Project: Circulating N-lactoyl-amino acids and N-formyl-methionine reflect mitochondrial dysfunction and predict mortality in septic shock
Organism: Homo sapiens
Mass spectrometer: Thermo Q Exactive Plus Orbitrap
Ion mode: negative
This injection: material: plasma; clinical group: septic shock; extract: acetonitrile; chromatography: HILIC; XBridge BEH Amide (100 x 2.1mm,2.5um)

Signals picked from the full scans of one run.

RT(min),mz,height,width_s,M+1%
2.04,483.071,1.4e5,28,-
2.04,193.051,1.4e5,18,-
2.04,353.086,1.2e5,20,-
2.04,461.086,1.2e5,16,-
2.06,87.009,1.3e6,9,-
2.06,123.050,1.1e6,20,-
2.06,159.103,1.0e6,24,-
2.06,214.068,5.7e5,21,-
2.06,123.090,4.2e5,20,-
2.06,108.059,3.5e5,10,-
2.06,123.000,3.2e5,13,-
2.06,107.985,3.0e5,13,-
2.06,123.030,2.4e5,16,-
2.06,239.093,2.2e5,20,-
2.06,95.025,2.1e5,13,-
2.06,125.036,2.0e5,8,-
2.06,469.146,2.0e5,13,-
2.06,108.010,1.8e5,12,-
2.06,885.550,1.7e5,6,-
2.06,216.013,1.6e5,21,-
2.06,123.025,1.6e5,12,-
2.06,108.006,1.3e5,12,-
2.06,730.314,1.3e5,16,-
2.06,108.037,1.2e5,13,-
2.08,211.075,1.5e6,13,6
2.08,165.056,1.1e6,21,16
2.08,123.051,5.3e5,16,-
2.08,198.049,4.3e5,17,-
2.08,117.019,3.9e5,9,-
2.08,441.249,1.9e5,13,-
2.08,732.409,1.9e5,13,-
2.08,123.054,1.7e5,17,-
2.08,296.078,1.6e5,23,-
2.08,120.996,1.6e5,13,-
2.08,309.039,1.4e5,15,-
2.10,353.179,8.8e5,26,28
2.10,89.025,6.4e5,51,-
2.10,214.018,6.1e5,19,-
2.10,183.030,5.2e5,19,-
2.10,110.026,4.9e5,13,-
